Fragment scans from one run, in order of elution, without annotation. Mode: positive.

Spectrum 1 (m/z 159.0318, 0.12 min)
{"ms2": [[54.9857,134],[71.9495,64],[97.0621,152],[98.9718,1000],[141.0859,185]]}

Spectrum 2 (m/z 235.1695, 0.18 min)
{"ms2": [[57.0697,355],[98.9720,276],[114.9172,164],[157.0121,288],[158.0067,253],[174.0845,253],[179.1004,1000],[193.1258,53],[194.1205,214],[216.9442,226],[217.0996,113],[218.0948,510]]}

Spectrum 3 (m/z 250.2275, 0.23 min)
{"ms2": [[124.0873,383],[164.1142,31],[166.1350,365],[190.0474,33],[208.1825,604],[250.2260,1000]]}

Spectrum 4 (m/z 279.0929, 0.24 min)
{"ms2": [[54.9884,31],[98.9763,524],[149.0229,187],[158.9971,435],[159.0329,238],[173.0503,48],[177.0081,31],[201.0479,385],[205.0851,58],[219.0165,114],[219.0547,102],[219.0862,71],[279.0926,1000]]}

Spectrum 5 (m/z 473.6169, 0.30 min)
{"ms2": [[87.0420,124],[89.0571,255],[103.0374,140],[124.0790,53],[133.0819,433],[151.0902,77],[155.0665,144],[163.0898,94],[177.1059,301],[195.1176,161],[221.1294,109],[239.1363,105],[243.1068,49],[283.1660,177],[371.2097,387],[375.1922,183],[390.2556,83],[415.2316,86],[456.2249,179],[456.9026,112],[462.2485,775],[464.7452,291],[467.5470,159],[467.9326,1000],[468.2578,125],[468.2751,68],[469.2606,91],[470.2640,46]]}

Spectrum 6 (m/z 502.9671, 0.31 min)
{"ms2": [[87.0463,74],[89.0614,96],[95.0468,35],[103.0400,122],[131.0677,30],[133.0845,257],[151.0920,29],[155.0682,24],[177.1134,104],[195.1198,66],[199.0932,67],[221.1400,28],[243.1192,37],[283.1708,36],[283.1867,48],[327.2047,77],[331.1691,86],[371.2057,37],[415.2468,48],[419.2261,87],[459.2859,61],[485.9502,58],[490.2832,42],[491.9464,190],[494.7798,111],[497.2915,582],[502.9706,1000]]}

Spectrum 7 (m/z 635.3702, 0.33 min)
{"ms2": [[89.0615,54],[133.0861,130],[175.0977,20],[177.1118,46],[195.1203,29],[221.1373,34],[239.1484,35],[243.1228,23],[297.1529,22],[327.1984,37],[331.1725,31],[371.2265,45],[388.2455,24],[415.2546,40],[419.2314,34],[459.2919,33],[463.2581,23],[618.0268,37],[618.3488,149],[622.3661,22],[623.6942,69],[626.6244,32],[626.8629,408],[627.3543,22],[629.3689,91],[629.7112,37],[630.8804,27],[635.3696,1000]]}

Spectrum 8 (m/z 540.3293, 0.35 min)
{"ms2": [[89.0567,129],[133.0811,210],[177.1025,87],[195.1148,58],[199.0879,46],[239.1371,75],[243.1151,72],[283.1608,83],[287.1311,90],[305.1488,42],[331.1662,59],[371.2123,81],[415.2399,49],[523.2894,671],[531.7976,1000],[532.3085,72]]}

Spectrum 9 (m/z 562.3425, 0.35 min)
{"ms2": [[89.0623,59],[133.0862,83],[177.1113,83],[239.1383,33],[287.1538,97],[331.1862,34],[545.3193,554],[553.8331,690],[562.3428,1000]]}

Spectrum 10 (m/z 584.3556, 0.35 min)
{"ms2": [[89.0620,59],[133.0871,114],[177.1084,35],[218.9482,28],[239.1492,65],[243.1192,30],[283.1736,39],[287.1528,36],[327.2046,72],[331.1669,35],[375.1930,55],[415.2525,43],[476.2962,39],[486.2196,47],[523.3041,27],[545.3212,33],[567.3304,263],[575.8434,538],[584.3522,1000]]}

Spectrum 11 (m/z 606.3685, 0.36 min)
{"ms2": [[89.0606,125],[133.0844,89],[136.9418,71],[177.1151,86],[234.9129,66],[239.1424,71],[277.9084,38],[287.1531,49],[371.2317,67],[492.2822,51],[503.2940,52],[508.2269,82],[536.3083,53],[589.3507,371],[597.8541,609],[606.3701,1000]]}

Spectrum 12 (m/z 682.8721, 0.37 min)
{"ms2": [[73.0272,30],[112.8914,16],[133.0848,55],[136.9415,39],[177.1116,29],[218.9438,22],[236.9148,45],[261.1118,24],[268.8294,24],[270.8179,24],[277.0901,24],[292.8722,44],[365.1543,60],[409.1847,100],[453.2040,62],[497.2354,78],[541.2547,55],[555.2837,17],[582.7459,27],[585.2825,138],[623.2427,60],[652.8082,28],[669.3137,38],[670.6105,19],[673.7825,76],[674.3650,284],[674.3951,19],[682.8734,1000]]}

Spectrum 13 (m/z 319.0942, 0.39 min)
{"ms2": [[94.9308,21],[122.9254,19],[136.9398,205],[138.9381,214],[160.9067,9],[176.8788,20],[218.9417,72],[220.9075,29],[220.9411,136],[234.9190,39],[236.9154,84],[274.9115,18],[319.0938,1000]]}

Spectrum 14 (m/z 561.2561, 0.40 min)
{"ms2": [[133.0827,7],[281.0926,15],[319.0976,8],[351.0951,17],[381.0087,18],[462.9974,13],[463.0536,19],[512.2196,7],[544.2934,28],[555.2737,28],[561.2599,1000]]}

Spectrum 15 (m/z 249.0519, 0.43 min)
{"ms2": [[112.8972,14],[112.9055,42],[249.0522,1000]]}

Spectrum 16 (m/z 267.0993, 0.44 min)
{"ms2": [[94.9295,85],[133.0714,134],[250.1201,138],[267.1011,1000]]}

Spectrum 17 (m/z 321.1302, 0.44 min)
{"ms2": [[96.9293,183],[112.8969,198],[136.9764,254],[138.9414,219],[160.9052,433],[176.8699,483],[220.9467,369],[276.9106,155],[321.1276,1000]]}

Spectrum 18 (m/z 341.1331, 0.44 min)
{"ms2": [[138.9780,177],[152.0599,185],[152.0686,371],[160.9022,572],[176.8743,1000],[259.0175,968],[264.1158,244],[341.1319,555]]}

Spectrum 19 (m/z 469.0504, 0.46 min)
{"ms2": [[89.0613,34],[114.8930,26],[131.0674,7],[133.0876,14],[144.9297,29],[176.8791,32],[177.1078,24],[409.1670,12],[451.9272,25],[463.2817,137],[469.0484,1000]]}

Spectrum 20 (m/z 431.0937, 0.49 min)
{"ms2": [[133.0626,64],[180.0544,47],[181.0632,112],[181.0815,16],[226.0761,26],[257.0956,164],[273.0872,322],[274.0990,269],[415.2107,47],[431.0968,1000]]}

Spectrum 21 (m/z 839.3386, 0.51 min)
{"ms2": [[425.1365,427],[453.1682,1000],[839.3374,252]]}

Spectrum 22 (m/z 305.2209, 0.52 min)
{"ms2": [[69.0370,18],[81.0675,19],[113.0568,34],[140.1425,372],[146.1011,26],[160.8991,56],[184.1277,48],[222.1182,24],[288.1936,54],[305.2216,1000]]}

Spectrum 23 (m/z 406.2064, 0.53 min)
{"ms2": [[105.0711,148],[106.0729,83],[121.0656,96],[122.0699,75],[268.1287,61],[269.1290,67],[371.1763,52],[389.1872,1000]]}

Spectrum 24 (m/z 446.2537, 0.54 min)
{"ms2": [[59.0621,384],[60.0648,53],[105.0687,141],[119.0855,370],[129.0529,235],[133.0639,119],[135.0791,154],[149.0604,42],[281.1273,116],[295.1216,89],[387.1526,271],[397.2021,137],[415.2005,176],[415.2151,421],[429.1941,1000]]}

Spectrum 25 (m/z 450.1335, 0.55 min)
{"ms2": [[133.0623,35],[134.0649,356],[297.1344,53],[337.1025,56],[339.0657,481],[339.0774,170],[415.2015,250],[432.8712,128],[433.1547,192],[450.1379,1000]]}

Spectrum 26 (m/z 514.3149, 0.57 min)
{"ms2": [[83.0874,15],[100.1133,111],[119.0856,46],[135.0797,14],[281.1364,12],[415.2122,104],[454.1584,26],[456.1690,5],[514.3176,1000]]}

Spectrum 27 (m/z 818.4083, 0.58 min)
{"ms2": [[119.0862,101],[281.1368,48],[387.1825,212],[404.2072,137],[415.2115,1000],[432.2397,504],[818.4150,300]]}

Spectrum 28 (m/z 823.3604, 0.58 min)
{"ms2": [[409.1643,252],[437.1935,1000],[823.3627,323]]}

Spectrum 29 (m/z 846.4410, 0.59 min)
{"ms2": [[119.0861,118],[281.1390,65],[415.2119,1000],[432.2391,428],[846.4422,182]]}

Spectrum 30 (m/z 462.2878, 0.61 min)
{"ms2": [[119.0859,396],[120.0885,210],[121.0935,72],[135.0774,85],[136.0821,49],[282.1404,43],[283.1435,48],[297.1261,60],[399.1919,44],[416.2148,197],[417.2190,1000],[445.1821,41],[445.2193,64]]}

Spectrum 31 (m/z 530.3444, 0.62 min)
{"ms2": [[116.1088,84],[116.1445,1000],[119.0844,188],[143.1532,76],[415.1986,208],[416.2144,59],[417.2084,60],[417.2239,109],[454.1923,93],[470.1517,369]]}

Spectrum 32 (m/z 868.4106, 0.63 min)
{"ms2": [[453.1682,1000],[454.1724,961]]}

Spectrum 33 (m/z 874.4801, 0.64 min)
{"ms2": [[119.0862,46],[415.2114,288],[443.2056,66],[460.2694,1000]]}

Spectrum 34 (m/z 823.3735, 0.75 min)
{"ms2": [[409.1730,230],[437.1930,1000],[823.3773,433]]}

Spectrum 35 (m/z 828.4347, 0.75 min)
{"ms2": [[119.0870,115],[263.1276,224],[369.1737,44],[397.2025,593],[414.2297,1000],[415.2074,375],[432.2324,142],[437.1869,48],[438.1913,60],[460.2701,449],[828.4241,226]]}

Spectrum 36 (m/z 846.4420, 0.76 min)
{"ms2": [[119.0859,106],[281.1383,64],[415.2118,1000],[432.2390,234],[846.4423,125]]}

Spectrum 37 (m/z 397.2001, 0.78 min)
{"ms2": [[111.0454,101],[117.0675,41],[119.0878,855],[159.1122,64],[263.1207,41],[397.2050,1000]]}

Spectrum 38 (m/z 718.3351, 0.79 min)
{"ms2": [[119.0850,317],[135.0822,86],[272.1057,572],[281.1399,112],[290.2700,87],[304.1287,52],[304.1988,70],[304.2489,62],[304.2902,42],[304.3047,53],[415.2127,1000],[718.3373,422]]}

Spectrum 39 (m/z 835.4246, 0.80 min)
{"ms2": [[287.1440,59],[421.2200,1000],[437.1908,148],[835.4204,454]]}

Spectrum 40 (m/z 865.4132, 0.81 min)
{"ms2": [[437.1953,332],[451.1568,312],[451.1760,68],[451.2070,1000],[453.1678,473],[865.4039,407]]}

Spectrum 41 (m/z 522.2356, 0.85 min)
{"ms2": [[260.9890,62],[337.0236,149],[393.0851,353],[437.1902,88],[449.1483,1000],[466.1670,41],[505.2177,121],[522.2372,206]]}

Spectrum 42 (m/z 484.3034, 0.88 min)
{"ms2": [[69.0481,13],[88.0803,20],[88.1133,300],[100.1125,65],[283.1745,13],[467.3528,17],[478.2968,17],[484.3062,1000]]}

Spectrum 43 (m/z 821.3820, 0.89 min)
{"ms2": [[407.1834,717],[437.1956,1000],[453.1598,142],[821.3905,598]]}

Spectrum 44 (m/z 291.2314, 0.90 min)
{"ms2": [[98.1006,27],[140.1425,265],[141.1459,507],[142.1462,148],[157.1048,35],[235.0558,42],[291.2336,1000]]}

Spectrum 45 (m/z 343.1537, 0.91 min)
{"ms2": [[77.0407,50],[105.0341,375],[163.0743,1000],[343.1487,235]]}

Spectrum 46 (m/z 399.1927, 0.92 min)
{"ms2": [[119.0882,51],[199.0732,107],[227.0416,70],[256.9664,150],[287.0674,202],[299.1528,42],[299.1680,106],[338.9565,72],[338.9732,140],[343.1304,1000],[399.1911,672]]}

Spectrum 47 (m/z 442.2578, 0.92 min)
{"ms2": [[95.0521,19],[100.1137,32],[107.0842,19],[119.0851,191],[133.0648,13],[135.0761,58],[159.1217,15],[199.1131,13],[207.1134,16],[247.1303,28],[263.1303,115],[397.2044,256],[442.2599,1000]]}

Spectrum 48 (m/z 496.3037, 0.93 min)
{"ms2": [[88.1141,22],[100.1153,117],[119.0809,8],[263.1248,63],[273.0304,39],[365.1453,30],[397.1907,52],[397.2104,31],[436.1463,114],[437.1877,114],[438.1945,190],[438.2148,98],[479.3420,85],[496.3100,1000]]}

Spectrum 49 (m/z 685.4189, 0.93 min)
{"ms2": [[140.1393,78],[289.2261,1000],[341.0057,110],[356.0744,112],[429.0811,103],[430.0786,103],[437.1940,138],[623.1846,49],[623.2181,74],[625.1575,74],[680.9437,52]]}

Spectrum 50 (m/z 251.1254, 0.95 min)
{"ms2": [[105.0724,221],[113.9513,95],[119.0898,44],[131.0428,46],[133.0646,1000],[149.0232,458],[173.9753,53],[177.0575,64],[233.1702,108]]}

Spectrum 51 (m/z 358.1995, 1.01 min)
{"ms2": [[91.0559,103],[149.0223,186],[173.1336,31],[205.0873,81],[256.9648,110],[265.0636,23],[309.2189,25],[313.1455,295],[341.0951,500],[341.1875,26],[358.2027,1000]]}

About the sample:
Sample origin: Homo sapiens
Method: positive ion mode
Treatment: vehicle control (untreated)
Material: white adipose tissue
Title: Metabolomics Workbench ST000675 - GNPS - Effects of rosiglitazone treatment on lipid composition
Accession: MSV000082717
